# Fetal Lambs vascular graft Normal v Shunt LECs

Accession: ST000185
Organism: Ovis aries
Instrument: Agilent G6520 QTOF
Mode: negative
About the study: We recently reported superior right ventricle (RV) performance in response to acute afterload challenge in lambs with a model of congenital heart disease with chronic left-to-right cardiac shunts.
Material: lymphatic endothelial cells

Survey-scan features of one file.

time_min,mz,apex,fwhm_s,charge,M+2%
4.00,115.042,5.3e3,11,-,-
4.08,207.008,6.2e3,142,-,-
4.13,788.544,2.2e4,21,1,-
4.13,786.528,6.9e3,22,1,-
4.20,242.176,2.8e4,13,1,3
4.25,372.130,7.9e3,12,-,-
4.27,192.066,5.2e4,13,1,-
4.33,221.016,8.2e3,34,-,-
4.35,235.008,6.5e3,107,-,-
4.40,228.160,5.4e3,17,-,-
4.50,147.061,5.5e3,7,-,-
4.52,166.018,5.5e3,14,-,-
4.55,203.082,1.1e4,44,-,-
4.67,325.126,5.4e3,14,1,-
4.70,475.162,6.1e3,14,-,-
4.75,145.062,2.2e5,19,1,-
4.75,127.051,2.6e4,20,-,-
4.77,128.037,9.1e3,18,-,-
4.78,313.112,2.6e4,13,-,-
4.78,182.046,2.2e4,38,-,-
4.78,292.058,1.6e4,8,1,-
4.78,138.055,7.7e3,37,1,-
4.78,271.004,5.4e3,6,-,-
4.80,167.043,1.6e4,18,-,-
4.80,180.065,1.2e4,15,-,-
4.82,284.122,3.0e4,8,1,-
4.82,267.073,9.0e3,13,-,-
4.82,156.064,7.6e3,7,-,-
4.82,306.103,6.3e3,6,-,-
4.85,124.007,7.6e4,18,1,-
4.85,263.066,1.0e4,5,-,-
4.87,184.059,3.1e4,9,1,-
4.87,174.030,1.9e4,12,-,-
4.88,198.075,5.8e4,12,1,-
4.88,176.028,7.2e3,12,-,-
4.90,805.985,3.1e4,204,-,-
4.90,213.049,1.7e4,12,-,-
4.90,280.077,8.7e3,13,-,-
4.92,981.020,7.7e4,134,-,-
4.92,705.991,8.0e3,202,-,-
4.92,430.067,7.1e3,9,1,-
4.92,348.065,6.3e3,10,1,-
4.92,880.022,6.0e3,101,-,-
4.92,249.040,5.5e3,9,-,-
4.93,227.065,4.0e4,11,-,-
4.93,362.080,1.0e4,12,-,-
4.93,444.084,9.1e3,11,-,-
4.93,206.010,8.3e3,11,-,-
4.95,391.073,1.1e4,7,1,-
4.95,309.069,9.6e3,10,1,-
4.95,228.079,6.0e3,11,-,-
4.97,980.024,3.7e5,6,-,-
4.97,982.027,1.4e4,6,-,-
4.97,880.029,6.3e3,8,-,-
4.97,345.014,6.3e3,11,-,-
4.97,555.080,5.6e3,9,-,-
4.98,127.001,4.9e4,10,1,-
4.98,203.021,1.9e4,14,1,35
5.00,455.015,2.1e4,8,-,-
5.00,473.077,7.9e3,9,-,-
5.00,358.995,6.4e3,10,-,-
5.00,523.002,5.8e3,8,-,-
5.02,430.973,1.0e4,7,-,-
5.02,198.975,6.3e3,8,-,-
5.02,440.999,6.0e3,9,-,-
5.03,966.023,6.9e4,7,-,-
5.05,982.043,1.4e4,7,-,-
5.05,955.994,8.7e3,7,-,-
5.07,305.067,5.4e4,19,-,-
5.07,455.056,2.1e4,9,1,-
5.07,537.059,1.6e4,5,1,-
5.07,619.058,1.2e4,5,-,-
5.08,633.074,1.8e4,5,-,-
5.08,431.014,1.3e4,5,-,-
5.08,983.016,1.2e4,7,-,-
5.08,691.029,7.9e3,5,-,-
5.10,980.041,3.9e5,7,1,-
5.10,142.061,1.2e4,20,-,-
5.10,513.015,9.8e3,5,1,37
5.10,235.052,6.4e3,28,-,-
5.10,345.059,5.9e3,6,-,-
5.12,281.023,2.0e4,28,1,-
5.12,388.072,8.3e3,19,-,-
5.12,529.027,7.5e3,9,1,-
5.13,470.076,6.6e3,9,-,-
5.13,306.070,5.6e3,18,-,-
5.15,447.027,9.4e3,9,-,-
5.17,551.065,2.9e4,11,-,-
5.17,445.023,2.7e4,17,1,37
5.17,527.021,1.9e4,15,-,-
5.17,537.050,1.4e4,10,-,-
5.17,365.024,1.2e4,17,-,-
5.17,619.046,9.5e3,10,-,-
5.17,283.020,7.3e3,28,-,-
5.18,387.067,6.8e4,12,-,-
5.18,363.024,3.3e4,28,-,-
5.18,119.009,2.5e4,28,-,-
5.18,527.030,2.0e4,9,-,-
5.18,633.063,1.8e4,11,1,-
5.18,609.017,1.3e4,14,1,-
5.20,584.975,9.7e3,22,-,-
5.20,199.019,8.8e3,28,-,-
5.22,119.075,2.2e4,28,-,-
5.22,249.068,5.7e3,14,-,-
5.22,253.075,5.7e3,24,-,-
5.23,980.018,4.2e5,47,1,-
5.23,117.012,6.9e4,28,1,-
5.23,581.069,5.6e3,16,-,-
5.25,806.001,3.2e4,22,-,-
5.25,502.978,1.2e4,22,1,-
5.25,666.973,6.9e3,7,-,-
5.25,586.972,6.6e3,22,-,-
5.27,171.070,4.5e4,25,1,-
5.27,417.076,1.5e4,16,1,-
5.27,340.977,1.3e4,28,-,-
5.27,335.076,1.0e4,17,1,-
5.27,499.074,9.5e3,16,-,-
5.28,338.980,1.9e4,28,-,-
5.28,207.053,6.6e3,28,-,-
5.30,420.980,1.5e4,28,-,-
5.30,422.976,1.1e4,21,-,-
5.33,89.061,1.3e4,28,-,-
5.33,504.975,8.7e3,22,-,-
5.33,258.975,6.3e3,28,-,-
5.35,256.978,9.9e3,28,-,-
5.35,149.022,8.3e3,26,-,-
5.35,562.930,7.0e3,22,-,-
5.35,560.934,6.6e3,22,-,-
5.35,644.924,5.4e3,18,-,-
5.37,147.024,2.2e4,28,-,-
5.37,281.293,6.9e3,28,-,-
5.38,249.064,6.1e3,15,1,-
5.38,620.885,5.3e3,20,-,-
5.40,201.081,2.5e4,19,1,-
5.40,396.936,9.1e3,22,-,-
5.40,478.936,6.8e3,22,-,-
5.40,480.932,6.7e3,22,-,-
5.42,257.119,7.1e3,19,-,-
5.43,221.067,9.7e3,28,-,-
5.45,241.013,5.7e3,28,-,-
5.48,179.099,1.6e4,17,-,-
5.48,314.935,1.4e4,21,-,-
5.48,232.933,6.1e3,20,-,-
5.48,374.889,5.8e3,17,-,-
5.53,124.007,1.6e4,26,-,-
5.53,340.934,1.0e4,21,-,-
5.53,396.894,9.0e3,23,-,-
5.53,398.891,8.7e3,23,-,-
5.53,249.019,5.7e3,26,1,-
5.55,179.056,1.4e4,8,-,-
5.55,314.892,1.3e4,26,-,-
5.55,256.932,7.8e3,23,-,-
5.55,234.886,5.8e3,26,-,-
5.55,478.897,5.6e3,21,-,-
5.55,210.038,5.5e3,26,-,-
5.57,294.842,7.2e3,26,-,-
5.57,480.893,5.6e3,18,-,-
5.57,514.808,5.3e3,26,-,-
5.57,217.021,5.3e3,15,-,-
5.58,374.847,6.2e3,26,-,-
5.60,215.032,1.2e4,18,-,-
5.60,221.022,9.9e3,26,-,-
5.65,290.848,1.2e4,26,-,-
5.65,235.007,6.5e3,26,-,-
5.67,292.844,1.5e4,26,-,-
5.73,982.020,1.5e4,47,-,-
5.75,281.248,6.5e3,26,1,-
5.75,240.969,6.0e3,26,-,-
5.80,208.845,7.6e3,26,-,-
5.83,292.830,1.3e4,26,-,-
5.83,207.006,5.9e3,40,-,-
5.87,59.025,7.4e3,17,-,-
5.88,94.925,2.6e4,26,-,-
5.88,272.794,9.7e3,21,-,-
5.90,185.993,3.0e4,60,-,-
5.90,290.833,1.1e4,26,-,-
5.90,218.099,8.2e3,37,-,-
5.95,187.991,1.0e4,55,-,-
5.95,879.910,5.6e3,36,-,-
6.02,377.058,6.4e3,28,-,-
6.02,240.962,6.2e3,37,-,-
6.03,805.887,2.9e4,37,-,-
6.17,92.937,4.5e4,37,-,-
6.23,154.883,6.5e3,47,-,-
6.23,1086.067,5.5e3,34,-,-
6.25,734.383,7.2e3,31,1,-
6.28,212.835,6.9e3,37,-,-
6.33,384.689,7.7e3,32,-,-
6.33,1028.117,7.6e3,32,1,88
6.33,968.173,7.4e3,32,-,-
6.35,150.890,1.9e4,37,-,-
6.35,386.686,7.9e3,34,-,-
6.35,970.169,7.9e3,32,-,-
6.35,448.629,5.7e3,32,-,-
6.37,128.041,1.2e5,37,1,-
6.37,558.537,1.8e4,32,-,-
6.37,272.783,1.5e4,37,-,-
6.37,208.842,1.0e4,52,-,-
6.37,676.432,1.0e4,29,-,-
6.37,324.743,9.1e3,37,-,-
6.37,440.642,6.7e3,34,-,-
6.37,912.221,6.7e3,31,-,-
6.37,1026.121,5.7e3,32,-,-
6.38,560.534,2.5e4,32,-,-
6.38,792.330,1.5e4,34,-,-
6.38,330.733,6.6e3,36,-,-
6.38,1146.010,5.3e3,32,1,-
6.40,500.588,1.9e4,32,-,-
6.40,618.483,1.4e4,31,1,-
6.40,1015.847,8.0e3,31,1,-
6.40,854.272,7.6e3,32,-,-
6.40,972.165,6.3e3,32,1,52
6.42,270.786,4.7e4,37,-,-
6.42,266.792,4.5e4,37,-,-
6.42,966.873,2.9e4,37,1,-
6.42,736.378,9.5e3,31,1,79
6.42,910.226,6.0e3,32,-,-
6.52,444.636,2.1e4,11,-,-
6.52,620.481,1.4e4,11,-,-
6.52,790.337,7.5e3,11,-,-
6.52,854.275,7.4e3,11,-,-
6.52,1030.115,7.1e3,11,-,-
6.55,792.332,1.6e4,11,-,-
6.55,1088.064,5.7e3,11,1,-
6.55,566.525,5.4e3,11,-,-
6.57,92.936,4.4e4,11,-,-
6.57,560.535,2.7e4,11,-,-
6.57,152.886,2.1e4,52,-,-
6.57,796.326,1.9e4,11,1,60
6.57,326.740,1.9e4,11,-,-
6.57,678.431,1.2e4,11,-,-
6.57,736.380,1.0e4,11,1,79
6.57,680.428,8.5e3,11,-,-
6.57,616.488,7.8e3,11,-,-
6.57,440.643,7.4e3,11,-,-
6.57,1086.071,5.5e3,11,-,-
6.58,442.640,1.9e4,11,-,-
6.58,618.485,1.4e4,11,1,-
6.58,210.838,1.3e4,11,-,-
6.58,734.383,7.8e3,11,1,-
6.58,912.223,7.2e3,11,-,-
6.58,154.883,7.0e3,11,-,-
6.58,910.228,6.6e3,11,-,-
6.58,800.318,5.7e3,11,-,-
6.60,268.790,7.4e4,11,-,-
6.60,965.878,6.5e4,11,-,-
6.60,119.042,2.3e4,11,1,-
6.60,1015.852,1.1e4,11,-,-
6.60,852.279,7.6e3,11,1,-
6.60,968.176,7.1e3,11,-,-
6.60,705.913,6.3e3,11,-,-
6.62,266.793,4.6e4,11,-,-
6.62,272.783,1.6e4,11,-,-
6.62,446.633,1.4e4,11,-,-
6.62,384.690,8.4e3,11,-,-
6.62,1146.014,5.6e3,11,-,-
6.63,145.065,2.6e4,11,-,-
6.63,562.532,2.4e4,11,-,-
6.63,386.687,8.5e3,11,-,-
6.63,967.877,7.3e3,11,-,-
6.67,966.001,6.4e4,53,-,-
6.87,996.011,8.4e3,152,-,-
6.92,966.998,4.0e4,127,-,-
6.93,1015.983,1.5e4,127,-,-
7.00,967.999,8.6e3,125,-,-
7.12,279.233,5.8e3,201,1,-
7.35,281.249,9.4e3,202,-,-
7.40,119.036,2.8e4,428,-,-
7.43,982.992,4.9e4,211,-,-
7.43,151.055,1.7e4,77,-,-
7.52,983.994,1.1e4,211,-,-
8.10,170.833,1.2e4,197,-,-
8.17,124.007,1.5e4,113,-,-
8.43,172.830,9.8e3,191,-,-
8.63,168.836,8.3e3,189,-,-
8.95,145.062,5.5e4,144,1,-
8.97,212.839,7.3e3,213,-,-
9.00,127.051,5.8e3,90,-,-
9.02,203.020,8.0e3,77,-,-
9.02,154.881,7.9e3,212,-,-
9.05,248.972,5.4e3,211,-,-
9.22,272.795,1.8e4,212,-,-
9.22,734.467,9.7e3,212,-,-
9.22,883.359,5.8e3,210,-,-
9.23,152.884,2.4e4,212,-,-
9.23,564.584,1.5e4,212,-,-
9.23,912.337,9.7e3,212,-,-
9.25,798.416,1.4e4,212,-,-
9.25,556.596,7.3e3,211,-,-
9.25,969.299,5.7e3,211,-,-
9.25,971.294,5.5e3,212,-,-
9.28,500.634,2.4e4,212,-,-
9.28,800.413,6.5e3,212,-,-
9.28,853.380,6.3e3,212,-,-
9.28,1145.170,5.4e3,212,-,-
9.28,884.356,5.3e3,211,-,-
9.30,92.928,4.6e4,213,-,-
9.30,970.296,1.1e4,212,-,-
9.30,914.334,6.6e3,212,1,-
9.32,94.925,2.9e4,213,-,-
9.32,794.422,2.6e4,212,1,88
9.32,972.292,8.3e3,212,1,59
9.33,616.552,1.0e4,213,-,-
9.33,1146.169,8.1e3,212,1,65
9.33,1026.258,7.2e3,212,-,-
9.35,504.628,2.3e4,212,-,-
9.35,792.425,1.9e4,212,-,-
9.35,620.546,1.7e4,212,-,-
9.35,854.378,1.0e4,212,-,-
9.35,910.341,8.3e3,212,1,-
9.35,790.430,8.1e3,212,-,-
9.37,266.804,5.1e4,212,-,-
9.37,560.590,3.2e4,212,-,-
9.37,558.593,2.2e4,212,-,-
9.37,440.679,8.9e3,212,-,-
9.37,498.637,8.6e3,211,-,-
9.37,823.404,6.3e3,212,-,-
9.37,767.442,5.3e3,215,-,-
9.38,1144.175,6.9e3,211,-,-
9.38,648.527,6.0e3,212,-,-
9.40,678.505,1.5e4,212,-,-
9.40,676.508,1.3e4,212,-,-
9.40,448.667,6.7e3,212,-,-
9.40,856.375,6.4e3,212,-,-
9.40,881.363,5.3e3,101,-,-
9.42,328.756,1.8e4,212,-,-
9.42,446.670,1.6e4,212,-,-
9.42,1086.215,8.4e3,212,-,-
9.42,674.512,6.1e3,211,-,-
9.43,502.631,3.1e4,212,-,-
9.43,825.400,6.1e3,211,-,-
9.45,150.887,2.2e4,212,-,-
9.45,968.300,9.0e3,212,-,-
9.45,1032.247,5.4e3,212,-,-
9.47,618.549,1.8e4,212,-,-
9.47,852.382,1.0e4,212,-,-
9.47,1088.210,7.8e3,211,1,-
9.47,766.442,6.2e3,211,-,-
9.48,736.464,1.3e4,212,1,73
9.48,1028.254,1.0e4,212,-,-
9.48,680.502,1.0e4,212,-,-
9.48,1030.250,9.8e3,212,-,-
9.48,330.753,7.8e3,212,-,-
9.48,566.581,6.2e3,212,-,-
9.48,793.436,6.1e3,212,-,-
9.48,850.386,5.8e3,212,-,-
9.48,649.526,5.8e3,212,-,-
9.50,268.801,8.3e4,212,-,-
9.50,384.717,9.6e3,212,-,-
9.50,677.507,6.2e3,212,-,-
9.52,506.626,1.1e4,212,-,-
9.53,442.676,2.3e4,212,-,-
9.53,882.360,6.0e3,212,-,-
9.55,765.445,6.5e3,212,-,-
9.55,1000.274,5.6e3,212,-,-
9.57,270.798,5.4e4,212,-,-
9.57,622.543,1.1e4,212,-,-
9.57,386.715,9.2e3,212,-,-
9.58,562.587,2.8e4,212,-,-
9.58,444.673,2.5e4,212,-,-
9.58,326.759,2.2e4,212,-,-
9.58,824.401,6.0e3,212,-,-
9.60,210.842,1.4e4,212,-,-
9.60,208.845,1.1e4,209,-,-
9.62,324.762,1.1e4,212,-,-
9.67,999.277,5.4e3,212,-,-
9.80,955.974,2.1e5,195,1,-
9.82,855.978,7.3e3,193,-,-
9.90,958.972,1.4e4,194,-,-
9.97,154.062,1.2e4,24,1,-
10.00,957.971,6.9e4,195,-,-
10.02,199.805,9.7e3,76,-,-
10.07,197.808,2.0e4,77,1,-
10.10,308.098,1.4e4,21,1,-
10.13,162.839,8.9e3,89,-,-
10.17,218.103,5.1e4,8,1,-
10.17,195.811,1.7e4,78,-,-
10.17,1033.988,7.6e3,157,1,-
10.17,276.061,5.9e3,6,-,-
10.18,160.842,1.1e4,88,-,-
10.18,1010.026,7.3e3,11,1,-
10.18,187.041,6.9e3,7,-,-
10.20,185.994,5.3e4,8,1,33
10.20,146.983,2.1e4,7,-,-
10.20,148.980,7.5e3,8,-,-
10.22,966.003,1.9e5,10,1,4
10.22,240.049,4.5e4,5,1,-
10.22,201.038,2.0e4,3,-,-
10.22,207.976,5.7e3,7,-,-
10.23,171.027,1.0e4,11,-,-
10.23,157.012,8.9e3,6,-,-
10.23,102.957,7.8e3,7,-,-
10.23,89.025,5.8e3,7,-,-
10.25,196.023,3.6e4,9,1,-
10.25,276.991,5.8e3,5,-,-
10.25,237.091,5.5e3,11,-,-
10.27,128.035,2.8e5,16,1,1
10.28,279.060,3.1e4,10,1,-
10.28,150.017,1.3e4,13,1,-
10.28,442.032,9.6e3,11,-,-
